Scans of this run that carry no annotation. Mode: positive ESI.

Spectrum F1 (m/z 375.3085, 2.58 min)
strong (>30%): 314.987 357.293
medium (5-30%): 137.084 195.033 217.016 256.968 315.231 332.992
weak (<5%): 57.077 83.051 85.103 119.066 357.391 358.304

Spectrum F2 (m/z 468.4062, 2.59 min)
strong (>30%): 283.175 405.363 415.354 433.365 451.372 451.391
medium (5-30%): 89.062 133.088 151.146 161.133 163.162 193.153 231.077 245.228 293.248 335.298 389.348 391.358 405.386 406.246 410.234
weak (<5%): 177.108

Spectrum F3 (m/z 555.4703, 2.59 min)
strong (>30%): 59.064 355.078 356.070 371.103 372.102 495.190 497.264 497.283
medium (5-30%): 119.085 223.064 224.064 226.051 268.003 282.054 336.186 420.184 421.180 493.211 495.214 495.291 497.311 538.137

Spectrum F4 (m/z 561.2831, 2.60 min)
strong (>30%): 561.283
medium (5-30%): 59.064
weak (<5%): 501.198 501.249 501.320 544.218

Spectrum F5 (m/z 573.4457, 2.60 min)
strong (>30%): 573.450
medium (5-30%): 195.040 399.362 513.316 514.300 555.431
weak (<5%): 81.075 109.099 116.969 119.086 195.032 217.017 232.983 279.227 473.354 513.289 529.321 555.441

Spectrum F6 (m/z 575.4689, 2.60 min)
strong (>30%): 515.240 557.452 575.467
medium (5-30%): 403.356 417.372 431.338 461.364 515.342 539.442
weak (<5%): 171.105 175.141 195.035 197.152 250.992 291.238 295.230 305.251 389.348 423.333 425.332 437.337 558.280

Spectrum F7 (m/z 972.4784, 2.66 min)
strong (>30%): 637.302 654.329
medium (5-30%): 581.240 972.478
weak (<5%): 525.179

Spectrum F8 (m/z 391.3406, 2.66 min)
strong (>30%): 149.024 195.124 391.335
medium (5-30%): 89.062 133.087 167.030 177.110 187.153 251.046
weak (<5%): 116.972 133.095 207.097

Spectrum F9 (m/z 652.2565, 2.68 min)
strong (>30%): 635.288
medium (5-30%): 579.216 637.314
weak (<5%): 539.058

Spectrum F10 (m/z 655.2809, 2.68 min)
strong (>30%): 582.245 638.307
medium (5-30%): 525.181 526.184 581.242 637.305
weak (<5%): 337.025 393.088 394.091 470.122 639.319

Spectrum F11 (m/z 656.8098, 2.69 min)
strong (>30%): 583.248 639.310
medium (5-30%): 526.182 527.184 581.241 582.246 637.303
weak (<5%): 337.025 394.090 525.179 638.305 654.329 656.810

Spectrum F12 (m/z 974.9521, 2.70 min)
strong (>30%): 637.305 659.285 974.959
medium (5-30%): 581.240 638.306 639.311 640.313 654.331
weak (<5%): 525.179 582.245 583.249 655.335 656.339 966.444

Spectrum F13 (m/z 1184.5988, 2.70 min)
strong (>30%): 531.274 1184.596
medium (5-30%): 397.200 548.300 637.304
weak (<5%): 119.087 411.181

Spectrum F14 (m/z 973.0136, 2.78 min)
strong (>30%): 637.303 638.307
medium (5-30%): 581.241 654.328 655.331
weak (<5%): 582.243

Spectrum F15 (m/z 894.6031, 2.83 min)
strong (>30%): 151.096 347.315 364.341
medium (5-30%): 531.272 894.615

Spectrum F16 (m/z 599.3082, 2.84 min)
strong (>30%): 531.273 599.305
medium (5-30%): 69.047 119.087 133.063 263.129 397.201 411.177
weak (<5%): 195.038 205.103 219.182 307.115 390.997 528.481 531.308 545.496 564.132 581.511

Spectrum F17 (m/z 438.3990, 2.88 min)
strong (>30%): 239.148 421.347
medium (5-30%): 59.062 89.061 133.087 143.111 177.114 256.969 315.929 403.361 421.265
weak (<5%): 57.075 71.092 149.020 151.095 252.053 257.961 257.979 378.010 421.301

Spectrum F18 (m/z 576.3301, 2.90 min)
strong (>30%): 119.086 531.269 576.325
medium (5-30%): 133.064 263.126 307.118 383.242 397.196 402.980 433.148 434.163 464.999 481.021 541.068 559.277 559.303
weak (<5%): 184.074 321.023 377.092 378.093 386.951 496.421

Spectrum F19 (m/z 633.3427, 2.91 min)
strong (>30%): 633.341
medium (5-30%): 59.064 616.170
weak (<5%): 102.093 253.095 353.203 433.159 492.966 498.142 532.278 557.215 560.154 571.173 571.187 615.151 615.176 631.430

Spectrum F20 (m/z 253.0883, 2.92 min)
strong (>30%): 59.063 116.969 195.036
medium (5-30%): 134.978 253.089
weak (<5%): 88.938 114.951 152.990

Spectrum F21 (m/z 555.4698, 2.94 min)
strong (>30%): 356.069 372.100 555.470
medium (5-30%): 59.063 223.062 266.998 281.053 282.051 298.083 328.204 355.075 371.097 390.972 420.191 421.194 497.263 497.281 538.162 538.450
weak (<5%): 224.062 495.204 520.424

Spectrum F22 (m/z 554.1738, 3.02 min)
strong (>30%): 223.064 281.052 355.070 371.101
medium (5-30%): 207.033 225.043 266.999 285.010 297.083 299.062 519.138 537.148 554.175
weak (<5%): 73.049 268.980 341.018 429.088 445.118

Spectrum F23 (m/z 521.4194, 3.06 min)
strong (>30%): 281.050 282.056 283.049 417.036 504.415 505.106 521.415
medium (5-30%): 59.064 147.064 148.068 195.035 223.080 223.173 279.229 299.069 301.060 328.964 349.307 391.348 485.394 503.424 504.308

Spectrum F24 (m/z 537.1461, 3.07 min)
strong (>30%): 355.069 371.100
medium (5-30%): 207.032 223.064 266.999 281.051 285.011 297.085
weak (<5%): 73.048 149.046 268.984 299.058 326.962 341.025 342.025 403.209 429.088 445.113 519.139 537.144

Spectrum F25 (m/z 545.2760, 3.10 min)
strong (>30%): 229.002 435.167 545.279
medium (5-30%): 165.033 183.039 379.106
weak (<5%): 144.945

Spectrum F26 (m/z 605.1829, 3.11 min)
strong (>30%): 69.047 217.017 605.186
medium (5-30%): 217.104 411.029 411.050 440.947
weak (<5%): 59.061 69.067

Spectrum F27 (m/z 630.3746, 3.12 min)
strong (>30%): 531.272 630.381
medium (5-30%): 100.111 119.085 397.206 521.129 595.118 613.485
weak (<5%): 55.058 83.086 119.093 135.080 220.177 221.177 397.189 429.089 489.033

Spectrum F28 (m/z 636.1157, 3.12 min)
strong (>30%): 462.997 525.019 541.045
medium (5-30%): 59.061 384.949 402.953 446.967 463.035 464.979 481.039 576.100 601.079 601.104 636.116
weak (<5%): 100.111 135.060 197.073 402.990 480.997 524.982 554.268 601.057

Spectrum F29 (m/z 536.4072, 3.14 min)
strong (>30%): 536.407
medium (5-30%): 104.110 195.040 281.054 342.054 441.124 501.394 503.121 503.151
weak (<5%): 59.066 120.083 137.059 184.078 299.217 326.962 341.015 476.304

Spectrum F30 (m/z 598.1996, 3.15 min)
strong (>30%): 545.494 563.173 598.199
medium (5-30%): 59.063 59.070 299.255 365.014 433.952 521.112 527.473 562.491 563.495 580.495 580.507
weak (<5%): 60.060 60.072 443.432

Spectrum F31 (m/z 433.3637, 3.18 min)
strong (>30%): 433.362
medium (5-30%): 135.081 195.036 223.053 239.000 279.117 313.272 335.175 373.287 377.084 416.207 416.248
weak (<5%): 59.062 120.092 147.117 215.139 239.087 244.989 321.027 345.054 367.277 415.359

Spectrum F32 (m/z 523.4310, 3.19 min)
strong (>30%): 217.018 238.998
medium (5-30%): 195.033 323.219 329.244 341.238 405.224 421.202 423.239 443.268 463.178 463.238 470.401 481.257 488.429 505.418 506.430 523.438
weak (<5%): 59.064 281.241 401.253 487.416

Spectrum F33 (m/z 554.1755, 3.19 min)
strong (>30%): 355.068 371.100
medium (5-30%): 207.031 223.063 267.000 281.050 285.010 297.081 519.135 537.150 554.175
weak (<5%): 73.048 225.042 299.062 341.018 429.088 445.117

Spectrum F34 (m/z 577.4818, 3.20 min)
strong (>30%): 517.252 559.469 577.478
medium (5-30%): 232.984 293.006 405.378 517.360 523.463 535.259 541.458
weak (<5%): 195.037 250.994 293.249 391.360 419.381 435.348 435.366 449.363 463.380 465.994 536.212 575.629

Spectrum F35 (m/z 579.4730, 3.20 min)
strong (>30%): 503.305 561.486
medium (5-30%): 59.062 184.072 327.289 356.069 385.229 445.405 519.261 521.315 525.464 543.477 561.307
weak (<5%): 116.969 151.113 185.119 195.035 232.982 311.018 517.257 538.220 544.227

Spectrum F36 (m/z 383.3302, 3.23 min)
strong (>30%): 323.225 341.236
medium (5-30%): 383.332
weak (<5%): 325.285 359.245

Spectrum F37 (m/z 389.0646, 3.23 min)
strong (>30%): 116.968 195.035
medium (5-30%): 329.242 371.055 389.061
weak (<5%): 134.979 152.990 329.007

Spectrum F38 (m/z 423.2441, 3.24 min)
strong (>30%): 341.200
medium (5-30%): 156.979 158.993 170.996 271.122 341.234 346.011 359.204 382.210 382.235 400.226
weak (<5%): 139.007 170.986 173.005 359.223

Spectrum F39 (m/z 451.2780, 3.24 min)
strong (>30%): 59.063 434.154 451.276
medium (5-30%): 331.216 409.271

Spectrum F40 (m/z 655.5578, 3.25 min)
strong (>30%): 582.244 638.304
medium (5-30%): 655.560
weak (<5%): 59.063 470.112 526.184 581.240 595.398

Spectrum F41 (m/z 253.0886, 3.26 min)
strong (>30%): 59.063 116.968 195.036
medium (5-30%): 134.979 253.089
weak (<5%): 88.937 114.951 152.989

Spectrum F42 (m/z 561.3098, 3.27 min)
strong (>30%): 217.018 561.311
medium (5-30%): 367.282
weak (<5%): 519.291

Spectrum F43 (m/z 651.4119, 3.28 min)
strong (>30%): 367.278 651.409
medium (5-30%): 59.063
weak (<5%): 307.244 399.283 399.299 457.280 591.409 593.474 614.252 627.550

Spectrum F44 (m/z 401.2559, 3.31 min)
strong (>30%): 289.072 323.227 341.232 343.201
medium (5-30%): 170.995 172.982 323.213 341.090 360.220

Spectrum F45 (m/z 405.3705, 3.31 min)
strong (>30%): 345.211 405.373
medium (5-30%): 59.062 110.102 195.046 208.033 237.221 363.216 387.375
weak (<5%): 95.089 111.110 246.205 323.221 345.174

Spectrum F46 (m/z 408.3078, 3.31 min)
strong (>30%): 221.176 250.177 266.172 408.307
medium (5-30%): 81.020 94.028 122.061 136.074 149.028 150.092 164.102 178.120 192.135 206.148 220.164 222.179 248.163 362.302
weak (<5%): 195.121 334.310 391.297 391.348

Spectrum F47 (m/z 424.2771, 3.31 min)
strong (>30%): 323.225 341.240
medium (5-30%): 149.022 237.147 239.150 342.197 359.244 383.247 424.279
weak (<5%): 341.269 364.246

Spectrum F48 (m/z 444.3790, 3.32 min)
strong (>30%): 59.063 444.379
medium (5-30%): 323.230 324.227 342.239 384.254
weak (<5%): 217.022 250.174 341.233 402.260

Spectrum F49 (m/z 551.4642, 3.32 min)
strong (>30%): 217.015 356.067 491.223 509.252 516.153 533.449 534.286
medium (5-30%): 59.064 137.135 195.049 206.977 224.971 279.235 355.064 355.082 445.212 516.459 533.395
weak (<5%): 59.071 487.446 515.444

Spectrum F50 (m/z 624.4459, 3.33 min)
strong (>30%): 165.090 431.386 624.441
medium (5-30%): 607.415

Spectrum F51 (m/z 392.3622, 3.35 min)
strong (>30%): 59.063 392.358
medium (5-30%): 149.024 150.028 204.196 205.196 234.207 250.197 271.947 351.312
weak (<5%): 206.207

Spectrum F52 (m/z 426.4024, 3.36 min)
strong (>30%): 59.064 409.366 426.399
medium (5-30%): 187.145 239.140 368.278 391.348 391.364 409.316 409.396
weak (<5%): 139.114 233.171

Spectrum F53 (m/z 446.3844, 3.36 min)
strong (>30%): 59.062 405.228 446.382
medium (5-30%): 60.067 179.102 207.036 309.216 429.161 429.279
weak (<5%): 60.057

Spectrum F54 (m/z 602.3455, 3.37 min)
strong (>30%): 602.354
medium (5-30%): 217.019 219.178 221.176 250.177 408.306 482.217
weak (<5%): 81.023 150.093 166.020 206.152 220.165 266.174 294.170 334.306 362.299 362.326 384.192 408.331 500.226

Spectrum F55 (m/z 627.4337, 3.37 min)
strong (>30%): 59.064 217.020 219.180 433.023 433.384 434.392 505.181 507.213 567.244 567.393
medium (5-30%): 165.092 195.034 195.040 238.095 356.057 416.027 431.380 431.394 432.065 432.082 433.247 523.193

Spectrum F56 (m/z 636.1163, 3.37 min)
strong (>30%): 463.002 525.015 541.047 601.084 636.122
medium (5-30%): 197.078 384.950 384.963 388.996 446.974 464.965 523.324 524.966 543.018 543.035 587.034 619.107
weak (<5%): 59.063 404.934 464.992 481.009 541.000

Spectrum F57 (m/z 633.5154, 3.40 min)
strong (>30%): 616.171 633.518
medium (5-30%): 59.063 195.037 349.244 498.147 555.146 557.178 571.175 572.930 573.146 573.409 595.437 615.174
weak (<5%): 299.147 535.200 545.203 560.150 571.142 571.237 615.498 618.153

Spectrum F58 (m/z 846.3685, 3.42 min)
strong (>30%): 829.343 846.374
medium (5-30%): 279.125 397.195 551.230 695.276
weak (<5%): 119.085 561.197 659.325 724.173 829.211

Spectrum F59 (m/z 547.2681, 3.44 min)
strong (>30%): 427.011 487.028 487.230 547.275
medium (5-30%): 59.063 195.030 329.241 355.057 445.013 488.959 530.424
weak (<5%): 73.051 256.990 267.004 324.906 355.074 512.386

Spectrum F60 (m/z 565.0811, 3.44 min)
strong (>30%): 195.037 371.053
medium (5-30%): 329.008 509.184
weak (<5%): 116.969 310.990 311.004 353.033 356.069 356.080 400.970 453.117 505.128 565.077

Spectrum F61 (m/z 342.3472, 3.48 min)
strong (>30%): 59.063 284.295
medium (5-30%): 58.070 76.079 180.980 195.037 301.076 307.263 307.293 324.326 325.316
weak (<5%): 116.966 116.972 117.020 282.274 307.156 307.286

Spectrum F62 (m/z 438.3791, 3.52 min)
strong (>30%): 239.148 403.351 421.360 438.376
medium (5-30%): 133.085 133.093 235.236 256.961 275.973 343.065 385.343 403.231
weak (<5%): 59.069 89.062 147.075 149.023 403.373

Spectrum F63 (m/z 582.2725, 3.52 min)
strong (>30%): 565.242
medium (5-30%): 223.052 279.116 453.117 509.181 582.270
weak (<5%): 159.080 215.145

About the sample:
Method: positive ion mode
Run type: pooled QC
Project: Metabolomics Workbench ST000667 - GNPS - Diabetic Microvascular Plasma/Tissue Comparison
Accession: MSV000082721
